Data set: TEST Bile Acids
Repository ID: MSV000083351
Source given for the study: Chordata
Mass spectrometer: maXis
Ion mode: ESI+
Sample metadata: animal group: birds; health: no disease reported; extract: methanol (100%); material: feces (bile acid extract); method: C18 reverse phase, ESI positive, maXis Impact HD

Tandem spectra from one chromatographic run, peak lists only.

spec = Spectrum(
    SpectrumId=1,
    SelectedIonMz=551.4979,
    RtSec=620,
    msms=[
    (118.9663, 5),
    (134.9661, 4),
    (138.1285, 4),
    (282.2796, 8),
    (342.9163, 4),
    (551.4993, 100)
]
)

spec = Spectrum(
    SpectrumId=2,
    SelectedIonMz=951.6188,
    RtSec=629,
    msms=[
    (289.1153, 5),
    (317.1528, 20),
    (318.1559, 13),
    (373.2200, 11),
    (374.2209, 11),
    (375.2170, 9),
    (659.4677, 5),
    (723.4869, 5),
    (951.6258, 100)
]
)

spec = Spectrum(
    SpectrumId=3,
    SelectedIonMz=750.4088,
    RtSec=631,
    msms=[
    (709.3817, 100),
    (710.3833, 44),
    (711.3832, 50),
    (712.3840, 16),
    (750.3998, 3)
]
)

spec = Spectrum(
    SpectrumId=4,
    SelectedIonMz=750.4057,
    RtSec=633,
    msms=[
    (693.3513, 3),
    (709.3804, 100),
    (710.3842, 42),
    (711.3815, 46),
    (712.3829, 17)
]
)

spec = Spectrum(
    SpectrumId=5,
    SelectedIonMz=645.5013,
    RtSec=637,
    msms=[
    (311.2950, 6),
    (436.9928, 5),
    (587.5473, 100),
    (588.5482, 35),
    (589.5582, 14),
    (643.5445, 5),
    (643.5970, 6)
]
)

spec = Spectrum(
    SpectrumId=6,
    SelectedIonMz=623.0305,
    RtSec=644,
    msms=[
    (168.0005, 5),
    (289.9362, 9),
    (290.9299, 6),
    (291.9426, 6),
    (309.9500, 5),
    (331.9543, 12),
    (333.9475, 5),
    (351.9619, 16),
    (353.9558, 7),
    (393.9711, 19),
    (395.9600, 5),
    (413.9792, 15),
    (415.9715, 20),
    (455.9830, 15),
    (457.9834, 11),
    (475.9958, 21),
    (477.9898, 53),
    (540.0045, 100),
    (541.0099, 11),
    (558.0157, 29),
    (559.0143, 6),
    (623.0317, 85)
]
)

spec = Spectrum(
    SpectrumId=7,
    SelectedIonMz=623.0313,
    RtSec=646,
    msms=[
    (248.9784, 5),
    (287.9460, 5),
    (289.9419, 11),
    (290.9280, 7),
    (311.9489, 5),
    (331.9540, 16),
    (333.9506, 6),
    (351.9593, 11),
    (393.9690, 22),
    (395.9623, 5),
    (413.9748, 15),
    (415.9701, 14),
    (455.9869, 26),
    (457.9820, 6),
    (475.9963, 31),
    (477.9904, 37),
    (478.9940, 7),
    (540.0062, 100),
    (541.0153, 12),
    (558.0167, 40),
    (621.4060, 6),
    (623.0325, 99)
]
)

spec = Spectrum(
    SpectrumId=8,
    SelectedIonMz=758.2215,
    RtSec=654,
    msms=[
    (149.0453, 11),
    (167.0555, 40),
    (184.0727, 20),
    (225.0434, 28),
    (226.0450, 8),
    (239.0952, 46),
    (240.0968, 9),
    (281.0510, 11),
    (299.0624, 100),
    (300.0621, 29),
    (301.0597, 16),
    (344.9739, 12),
    (355.0694, 27),
    (356.0688, 9),
    (359.0296, 57),
    (360.0286, 14),
    (361.0288, 9),
    (415.0375, 26),
    (416.0383, 9),
    (429.0880, 13),
    (430.0878, 8),
    (503.1080, 12)
]
)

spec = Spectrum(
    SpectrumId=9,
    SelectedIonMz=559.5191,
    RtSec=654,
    msms=[
    (211.0196, 6),
    (287.0046, 6),
    (559.5176, 100)
]
)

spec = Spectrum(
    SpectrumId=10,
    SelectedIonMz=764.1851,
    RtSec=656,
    msms=[
    (167.0566, 49),
    (169.0499, 21),
    (184.0750, 100),
    (225.0396, 27),
    (227.0363, 19),
    (239.0937, 37),
    (240.0980, 21),
    (241.0927, 35),
    (299.0637, 75),
    (300.0657, 46),
    (301.0618, 50),
    (302.0601, 19),
    (356.0733, 23),
    (357.0684, 22),
    (359.0327, 25),
    (360.0282, 19),
    (361.0283, 44),
    (362.0258, 18),
    (363.0293, 18),
    (417.0310, 16),
    (431.0818, 17),
    (764.1801, 30)
]
)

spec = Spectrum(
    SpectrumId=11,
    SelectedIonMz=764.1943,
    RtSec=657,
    msms=[
    (147.0656, 9),
    (167.0578, 27),
    (168.0603, 9),
    (184.0730, 100),
    (185.0766, 12),
    (225.0446, 12),
    (226.0428, 12),
    (227.0400, 15),
    (239.0970, 20),
    (240.0979, 14),
    (299.0669, 24),
    (300.0589, 22),
    (301.0615, 42),
    (302.0606, 25),
    (344.9697, 7),
    (358.0670, 8),
    (359.0337, 14),
    (360.0225, 14),
    (361.0274, 45),
    (362.0181, 12),
    (415.0401, 9),
    (760.2283, 8)
]
)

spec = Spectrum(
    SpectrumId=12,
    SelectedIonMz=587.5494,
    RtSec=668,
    msms=[
    (192.9999, 5),
    (199.1769, 5),
    (304.9369, 5),
    (336.9843, 5),
    (515.4133, 5),
    (587.5477, 100)
]
)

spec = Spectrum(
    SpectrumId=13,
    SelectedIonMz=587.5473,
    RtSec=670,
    msms=[
    (184.9774, 6),
    (372.1771, 6),
    (545.4634, 6),
    (585.4399, 10),
    (587.5452, 100)
]
)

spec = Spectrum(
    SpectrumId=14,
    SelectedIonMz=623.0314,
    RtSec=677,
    msms=[
    (125.9924, 8),
    (133.9798, 7),
    (208.9638, 14),
    (248.9813, 8),
    (266.9340, 7),
    (290.9259, 12),
    (329.9523, 11),
    (331.9527, 9),
    (352.9384, 9),
    (393.9724, 29),
    (413.9792, 20),
    (415.9638, 7),
    (455.9885, 22),
    (457.9893, 11),
    (475.9867, 26),
    (477.9880, 49),
    (540.0079, 95),
    (540.9941, 10),
    (558.0157, 30),
    (620.4616, 8),
    (621.4206, 13),
    (623.0319, 100)
]
)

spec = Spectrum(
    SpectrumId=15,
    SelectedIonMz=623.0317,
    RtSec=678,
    msms=[
    (125.9919, 8),
    (133.9717, 6),
    (248.9783, 9),
    (289.9422, 12),
    (290.9273, 7),
    (329.9581, 7),
    (351.9633, 17),
    (353.9507, 8),
    (373.9554, 6),
    (391.9782, 9),
    (393.9714, 25),
    (413.9739, 20),
    (415.9753, 9),
    (455.9865, 22),
    (475.9938, 12),
    (477.9906, 35),
    (494.0086, 6),
    (540.0052, 100),
    (541.0146, 13),
    (558.0153, 30),
    (621.4357, 7),
    (623.0325, 93)
]
)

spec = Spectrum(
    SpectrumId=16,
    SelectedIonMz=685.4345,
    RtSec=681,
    msms=[
    (315.1899, 6),
    (359.0293, 13),
    (683.4312, 9),
    (685.4389, 100)
]
)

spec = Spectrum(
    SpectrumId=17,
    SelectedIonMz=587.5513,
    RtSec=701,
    msms=[
    (176.9980, 5),
    (177.1229, 5),
    (299.0631, 7),
    (408.9912, 5),
    (587.5436, 100)
]
)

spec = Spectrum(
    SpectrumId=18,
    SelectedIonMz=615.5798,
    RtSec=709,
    msms=[
    (125.0940, 2),
    (615.5791, 100)
]
)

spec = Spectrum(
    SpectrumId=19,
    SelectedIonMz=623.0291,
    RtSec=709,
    msms=[
    (245.9427, 6),
    (267.9384, 6),
    (269.9321, 6),
    (289.9421, 10),
    (291.9414, 7),
    (311.9483, 7),
    (331.9591, 8),
    (333.9504, 8),
    (393.9696, 17),
    (413.9802, 20),
    (415.9753, 13),
    (416.9551, 6),
    (455.9862, 27),
    (457.9830, 7),
    (475.9899, 11),
    (477.9854, 37),
    (540.0092, 100),
    (541.0081, 12),
    (558.0127, 42),
    (620.4319, 8),
    (621.4207, 6),
    (623.0360, 93)
]
)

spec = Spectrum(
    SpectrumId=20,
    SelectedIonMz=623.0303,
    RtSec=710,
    msms=[
    (204.9744, 7),
    (207.9583, 6),
    (212.9108, 6),
    (287.9458, 10),
    (289.9410, 16),
    (290.9264, 8),
    (331.9587, 12),
    (351.9558, 14),
    (371.9687, 7),
    (393.9669, 21),
    (413.9677, 13),
    (415.9673, 8),
    (416.9610, 6),
    (455.9890, 22),
    (476.0014, 14),
    (477.9866, 37),
    (496.0004, 6),
    (540.0067, 100),
    (541.0129, 13),
    (558.0154, 31),
    (621.4214, 11),
    (623.0297, 87)
]
)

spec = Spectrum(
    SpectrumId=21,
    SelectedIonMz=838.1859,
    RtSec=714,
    msms=[
    (167.0554, 48),
    (225.0407, 26),
    (227.0403, 27),
    (239.0931, 70),
    (240.0933, 25),
    (241.0935, 31),
    (242.0928, 15),
    (299.0615, 100),
    (300.0630, 52),
    (301.0578, 40),
    (302.0583, 17),
    (344.9750, 16),
    (355.0684, 51),
    (356.0706, 79),
    (357.0678, 72),
    (358.0678, 41),
    (359.0285, 42),
    (360.0243, 22),
    (361.0246, 19),
    (375.0807, 21),
    (417.0336, 22),
    (838.1956, 67)
]
)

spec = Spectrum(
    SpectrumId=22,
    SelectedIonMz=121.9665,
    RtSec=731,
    msms=[
    (105.0649, 87),
    (106.0653, 62),
    (107.0603, 84),
    (121.9662, 100)
]
)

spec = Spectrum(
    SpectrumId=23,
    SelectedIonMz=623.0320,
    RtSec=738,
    msms=[
    (168.0019, 4),
    (287.9454, 6),
    (289.9432, 5),
    (290.9274, 5),
    (329.9547, 4),
    (331.9532, 12),
    (351.9601, 10),
    (352.9451, 4),
    (353.9577, 4),
    (393.9708, 21),
    (395.9679, 4),
    (413.9802, 17),
    (415.9724, 11),
    (455.9883, 18),
    (457.9875, 4),
    (475.9936, 19),
    (477.9915, 36),
    (478.9868, 5),
    (540.0051, 89),
    (541.0051, 11),
    (558.0151, 32),
    (623.0328, 100)
]
)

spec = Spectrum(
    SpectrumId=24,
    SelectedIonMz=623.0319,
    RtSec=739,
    msms=[
    (204.9739, 5),
    (245.9366, 5),
    (287.9490, 6),
    (289.9441, 6),
    (291.9363, 6),
    (329.9547, 5),
    (331.9553, 12),
    (333.9482, 6),
    (351.9551, 8),
    (353.9557, 6),
    (393.9708, 25),
    (413.9768, 10),
    (415.9721, 17),
    (455.9874, 21),
    (457.9808, 6),
    (475.9947, 20),
    (477.9897, 41),
    (540.0055, 100),
    (541.0084, 11),
    (558.0164, 34),
    (559.0218, 5),
    (623.0312, 88)
]
)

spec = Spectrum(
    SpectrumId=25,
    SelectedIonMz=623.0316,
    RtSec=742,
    msms=[
    (269.9355, 4),
    (287.9482, 4),
    (289.9440, 8),
    (291.9374, 4),
    (331.9525, 11),
    (351.9602, 10),
    (353.9560, 4),
    (373.9623, 4),
    (393.9712, 19),
    (395.9696, 5),
    (413.9765, 12),
    (415.9707, 12),
    (455.9865, 19),
    (457.9807, 6),
    (475.9935, 24),
    (477.9896, 39),
    (478.9839, 4),
    (540.0054, 98),
    (541.0072, 11),
    (558.0176, 30),
    (559.0182, 4),
    (623.0314, 100)
]
)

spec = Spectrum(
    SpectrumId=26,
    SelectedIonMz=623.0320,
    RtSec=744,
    msms=[
    (269.9368, 5),
    (289.9430, 6),
    (290.9274, 4),
    (291.9401, 4),
    (331.9532, 10),
    (333.9480, 4),
    (351.9594, 8),
    (353.9583, 4),
    (373.9634, 4),
    (393.9711, 22),
    (395.9653, 4),
    (413.9762, 16),
    (415.9731, 15),
    (455.9863, 17),
    (457.9819, 7),
    (475.9926, 19),
    (477.9889, 41),
    (478.9862, 5),
    (540.0053, 100),
    (541.0063, 9),
    (558.0165, 30),
    (623.0312, 98)
]
)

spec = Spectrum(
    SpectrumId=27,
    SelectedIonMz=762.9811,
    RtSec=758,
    msms=[
    (266.9077, 10),
    (477.9937, 12),
    (482.0038, 9),
    (502.0092, 8),
    (540.0083, 16),
    (582.0198, 9),
    (602.0270, 83),
    (622.0278, 20),
    (624.1247, 10),
    (637.9402, 9),
    (677.9585, 96),
    (678.9608, 12),
    (693.9717, 19),
    (695.9766, 95),
    (696.9700, 32),
    (705.9961, 12),
    (711.9803, 17),
    (721.9556, 51),
    (722.9591, 8),
    (737.9660, 11),
    (739.9675, 100),
    (740.9614, 9)
]
)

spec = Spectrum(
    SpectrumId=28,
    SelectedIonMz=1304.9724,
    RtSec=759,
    msms=[
    (246.8607, 4),
    (266.9106, 6),
    (282.8875, 5),
    (296.9037, 3),
    (323.9082, 3),
    (324.9099, 3),
    (622.0246, 17),
    (683.9502, 19),
    (685.9467, 4),
    (701.9604, 100),
    (702.9616, 12),
    (703.9624, 49),
    (704.9547, 7),
    (705.9691, 4),
    (711.9725, 4),
    (712.9743, 5),
    (723.9575, 5),
    (724.9818, 4),
    (726.9713, 4),
    (945.5037, 3),
    (1138.7173, 3),
    (1304.9679, 23)
]
)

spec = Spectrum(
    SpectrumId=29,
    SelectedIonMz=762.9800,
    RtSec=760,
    msms=[
    (250.9410, 10),
    (298.9064, 7),
    (455.9817, 10),
    (477.9883, 7),
    (540.0073, 36),
    (582.0145, 7),
    (602.0228, 63),
    (622.0274, 14),
    (673.9518, 8),
    (675.9670, 14),
    (677.9736, 61),
    (678.9622, 24),
    (693.9645, 7),
    (695.9775, 100),
    (696.9766, 31),
    (705.9767, 19),
    (711.9731, 10),
    (713.9972, 8),
    (719.9438, 8),
    (721.9572, 50),
    (722.9689, 8),
    (739.9626, 53)
]
)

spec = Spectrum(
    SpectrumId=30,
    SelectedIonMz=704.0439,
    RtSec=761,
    msms=[
    (232.9262, 7),
    (250.9387, 11),
    (356.8495, 7),
    (526.9790, 5),
    (548.2983, 7),
    (580.6509, 6),
    (602.0219, 35),
    (622.0374, 15),
    (644.0096, 100),
    (645.0040, 18)
]
)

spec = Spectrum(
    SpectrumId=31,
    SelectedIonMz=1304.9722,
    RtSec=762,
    msms=[
    (306.9021, 4),
    (345.9323, 4),
    (622.0239, 19),
    (623.0253, 6),
    (683.9621, 18),
    (701.9591, 100),
    (702.9556, 12),
    (703.9590, 30),
    (704.9584, 7),
    (705.9745, 7),
    (711.9514, 11),
    (713.9729, 8),
    (739.9755, 4),
    (1184.9254, 5),
    (1304.9860, 27)
]
)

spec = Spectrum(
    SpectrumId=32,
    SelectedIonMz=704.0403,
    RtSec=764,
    msms=[
    (250.9399, 14),
    (263.9074, 6),
    (423.8036, 6),
    (471.8397, 6),
    (516.1439, 6),
    (545.9883, 6),
    (570.1505, 6),
    (582.0105, 14),
    (602.0171, 23),
    (622.0294, 8),
    (644.0119, 100),
    (645.0183, 15)
]
)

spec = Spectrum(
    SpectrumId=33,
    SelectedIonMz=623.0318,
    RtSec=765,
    msms=[
    (269.9366, 4),
    (289.9438, 6),
    (290.9279, 4),
    (291.9375, 4),
    (331.9525, 11),
    (333.9501, 4),
    (351.9607, 9),
    (353.9560, 4),
    (393.9708, 22),
    (413.9772, 14),
    (415.9731, 12),
    (455.9861, 19),
    (457.9825, 7),
    (475.9950, 22),
    (477.9899, 37),
    (478.9896, 4),
    (540.0062, 99),
    (541.0096, 10),
    (558.0168, 34),
    (623.0320, 100)
]
)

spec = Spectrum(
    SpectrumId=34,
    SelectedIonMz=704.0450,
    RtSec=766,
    msms=[
    (123.0051, 6),
    (227.9801, 6),
    (284.9184, 5),
    (353.9005, 5),
    (455.9900, 9),
    (517.9982, 6),
    (540.0120, 6),
    (602.0173, 22),
    (622.0356, 15),
    (623.0266, 6),
    (644.0131, 100),
    (645.0143, 13)
]
)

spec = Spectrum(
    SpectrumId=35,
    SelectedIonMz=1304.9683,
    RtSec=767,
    msms=[
    (250.9352, 4),
    (266.9165, 4),
    (622.0294, 37),
    (623.0301, 7),
    (683.9467, 15),
    (685.9422, 11),
    (701.9584, 100),
    (702.9667, 17),
    (703.9611, 42),
    (704.9574, 9),
    (705.9828, 11),
    (711.9535, 10),
    (712.9625, 5),
    (713.9564, 5),
    (721.9761, 5),
    (739.9721, 4),
    (797.2693, 4),
    (851.9102, 4),
    (1304.9768, 23)
]
)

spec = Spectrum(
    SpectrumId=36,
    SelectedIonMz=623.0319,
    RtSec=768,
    msms=[
    (125.9921, 4),
    (287.9462, 4),
    (289.9430, 6),
    (329.9594, 4),
    (331.9532, 10),
    (351.9592, 8),
    (353.9559, 4),
    (393.9710, 20),
    (413.9764, 13),
    (415.9724, 13),
    (455.9878, 19),
    (457.9846, 5),
    (475.9930, 22),
    (477.9898, 35),
    (478.9873, 4),
    (540.0054, 95),
    (541.0104, 9),
    (558.0165, 32),
    (559.0210, 4),
    (623.0312, 100)
]
)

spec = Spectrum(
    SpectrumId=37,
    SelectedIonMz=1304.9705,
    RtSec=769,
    msms=[
    (622.0273, 33),
    (623.0396, 11),
    (683.9373, 18),
    (685.9410, 9),
    (701.9593, 100),
    (702.9700, 15),
    (703.9622, 52),
    (704.9531, 4),
    (705.9863, 8),
    (711.9526, 13),
    (919.1641, 5),
    (939.7235, 7),
    (1243.9923, 4),
    (1304.9567, 15)
]
)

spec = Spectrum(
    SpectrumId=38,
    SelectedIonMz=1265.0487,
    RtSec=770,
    msms=[
    (150.9810, 4),
    (475.0440, 4),
    (517.7443, 4),
    (622.0295, 17),
    (623.0317, 5),
    (644.0105, 100),
    (645.0178, 19),
    (646.0181, 5),
    (723.9870, 4),
    (883.5438, 4),
    (1105.9344, 5)
]
)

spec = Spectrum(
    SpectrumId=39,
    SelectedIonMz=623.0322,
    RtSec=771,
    msms=[
    (269.9398, 4),
    (287.9460, 4),
    (289.9433, 7),
    (311.9478, 4),
    (329.9561, 5),
    (331.9532, 10),
    (351.9611, 7),
    (353.9539, 6),
    (393.9698, 21),
    (413.9766, 14),
    (415.9733, 13),
    (455.9869, 20),
    (457.9846, 5),
    (475.9934, 23),
    (477.9887, 38),
    (478.9889, 4),
    (540.0060, 99),
    (541.0092, 11),
    (558.0167, 32),
    (559.0181, 4),
    (623.0317, 100)
]
)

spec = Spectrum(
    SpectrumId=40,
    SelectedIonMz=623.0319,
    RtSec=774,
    msms=[
    (287.9467, 4),
    (289.9433, 5),
    (331.9532, 11),
    (351.9601, 8),
    (353.9560, 5),
    (373.9634, 4),
    (393.9709, 22),
    (395.9678, 4),
    (413.9767, 14),
    (415.9730, 12),
    (455.9877, 19),
    (457.9841, 6),
    (475.9934, 22),
    (477.9888, 38),
    (478.9877, 4),
    (540.0061, 100),
    (541.0087, 13),
    (558.0168, 33),
    (623.0319, 99)
]
)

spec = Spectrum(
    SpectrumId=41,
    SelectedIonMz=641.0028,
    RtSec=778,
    msms=[
    (227.9659, 4),
    (311.9985, 4),
    (451.6904, 4),
    (477.9825, 4),
    (517.9999, 4),
    (539.9987, 4),
    (601.6710, 5),
    (602.0223, 100),
    (603.0240, 14),
    (622.0403, 4),
    (641.0038, 24)
]
)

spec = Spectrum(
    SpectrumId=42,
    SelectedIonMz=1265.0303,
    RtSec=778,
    msms=[
    (616.7107, 3),
    (622.0322, 12),
    (644.0116, 100),
    (645.0117, 14),
    (921.3165, 3)
]
)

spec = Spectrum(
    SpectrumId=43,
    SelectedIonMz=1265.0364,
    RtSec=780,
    msms=[
    (622.0345, 11),
    (623.0355, 4),
    (644.0116, 100),
    (645.0135, 11),
    (646.0205, 5)
]
)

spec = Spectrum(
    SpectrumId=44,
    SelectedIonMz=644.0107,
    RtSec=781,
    msms=[
    (157.0009, 5),
    (371.9611, 6),
    (518.0173, 9),
    (539.9880, 4),
    (562.0032, 5),
    (582.0278, 9),
    (584.6628, 5),
    (602.0267, 24),
    (603.0159, 7),
    (604.0086, 5),
    (617.8461, 6),
    (617.9464, 6),
    (639.9658, 4),
    (644.0070, 100)
]
)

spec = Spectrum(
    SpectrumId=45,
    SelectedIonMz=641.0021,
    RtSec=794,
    msms=[
    (157.0064, 11),
    (539.9989, 10),
    (602.0181, 100),
    (603.0214, 9),
    (604.0204, 9),
    (622.0151, 11)
]
)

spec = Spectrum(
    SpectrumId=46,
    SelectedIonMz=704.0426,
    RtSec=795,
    msms=[
    (540.0120, 5),
    (576.7241, 5),
    (602.0210, 10),
    (613.7157, 7),
    (622.0315, 6),
    (644.0099, 100),
    (645.0107, 13),
    (685.9654, 8)
]
)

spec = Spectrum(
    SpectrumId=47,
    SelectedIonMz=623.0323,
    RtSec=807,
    msms=[
    (269.9374, 4),
    (287.9492, 4),
    (289.9429, 7),
    (291.9381, 4),
    (331.9539, 10),
    (351.9598, 9),
    (353.9560, 4),
    (373.9639, 4),
    (393.9708, 21),
    (395.9673, 4),
    (413.9771, 14),
    (415.9736, 13),
    (455.9873, 18),
    (457.9843, 7),
    (475.9931, 23),
    (477.9893, 36),
    (478.9865, 5),
    (540.0061, 100),
    (541.0095, 12),
    (558.0167, 34),
    (559.0209, 4),
    (623.0320, 97)
]
)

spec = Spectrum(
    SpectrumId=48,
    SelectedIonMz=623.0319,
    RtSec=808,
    msms=[
    (269.9364, 4),
    (287.9488, 4),
    (289.9439, 7),
    (291.9397, 4),
    (329.9598, 5),
    (331.9543, 12),
    (351.9612, 9),
    (353.9545, 4),
    (373.9649, 4),
    (393.9706, 23),
    (395.9692, 4),
    (413.9761, 14),
    (415.9718, 13),
    (455.9870, 19),
    (457.9833, 6),
    (475.9935, 21),
    (477.9890, 39),
    (478.9869, 5),
    (540.0059, 100),
    (541.0074, 12),
    (558.0161, 33),
    (623.0314, 100)
]
)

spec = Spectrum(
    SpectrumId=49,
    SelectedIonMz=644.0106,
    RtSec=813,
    msms=[
    (243.0916, 4),
    (455.9866, 8),
    (542.0162, 7),
    (562.0181, 5),
    (602.0252, 34),
    (637.9716, 5),
    (644.0139, 100)
]
)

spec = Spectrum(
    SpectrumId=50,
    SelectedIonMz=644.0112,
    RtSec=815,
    msms=[
    (125.9934, 5),
    (473.9875, 5),
    (477.8051, 5),
    (538.0098, 12),
    (542.0071, 8),
    (582.0239, 11),
    (602.0242, 54),
    (603.0287, 9),
    (637.9685, 6),
    (644.0085, 100)
]
)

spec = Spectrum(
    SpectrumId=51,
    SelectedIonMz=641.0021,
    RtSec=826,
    msms=[
    (456.9992, 7),
    (506.7073, 7),
    (541.9879, 7),
    (582.0165, 15),
    (602.0233, 100),
    (603.0256, 12),
    (622.0353, 6),
    (641.0038, 9)
]
)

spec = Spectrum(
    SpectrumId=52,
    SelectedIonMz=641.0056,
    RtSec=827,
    msms=[
    (168.0031, 10),
    (261.9632, 10),
    (339.0007, 10),
    (358.0031, 11),
    (540.0108, 14),
    (602.0200, 100),
    (603.0307, 14),
    (604.0343, 13),
    (641.0126, 19)
]
)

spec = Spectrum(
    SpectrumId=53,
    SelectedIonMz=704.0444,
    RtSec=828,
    msms=[
    (176.0240, 4),
    (602.0330, 11),
    (622.0591, 6),
    (644.0100, 100),
    (645.0156, 21),
    (679.9653, 5)
]
)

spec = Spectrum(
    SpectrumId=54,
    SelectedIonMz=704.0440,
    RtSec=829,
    msms=[
    (141.0006, 6),
    (358.3911, 4),
    (465.9289, 7),
    (582.0255, 7),
    (602.0280, 32),
    (622.0255, 5),
    (624.9971, 5),
    (644.0093, 100),
    (645.0164, 18),
    (685.9778, 11)
]
)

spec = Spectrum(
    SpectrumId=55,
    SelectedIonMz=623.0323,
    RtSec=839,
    msms=[
    (289.9441, 6),
    (331.9547, 11),
    (351.9606, 8),
    (353.9572, 5),
    (393.9709, 21),
    (413.9768, 15),
    (415.9726, 14),
    (455.9877, 18),
    (457.9856, 7),
    (475.9937, 19),
    (477.9894, 40),
    (478.9858, 5),
    (540.0066, 100),
    (541.0087, 12),
    (558.0165, 35),
    (559.0210, 4),
    (623.0324, 98)
]
)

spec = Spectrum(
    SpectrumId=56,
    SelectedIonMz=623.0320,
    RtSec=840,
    msms=[
    (287.9486, 4),
    (289.9441, 6),
    (290.9280, 4),
    (331.9542, 11),
    (351.9594, 8),
    (353.9547, 5),
    (373.9628, 4),
    (393.9706, 21),
    (395.9673, 4),
    (413.9765, 15),
    (415.9725, 14),
    (455.9874, 18),
    (457.9833, 6),
    (475.9932, 22),
    (477.9888, 37),
    (478.9870, 5),
    (540.0067, 93),
    (541.0074, 12),
    (558.0175, 33),
    (559.0206, 4),
    (623.0316, 100)
]
)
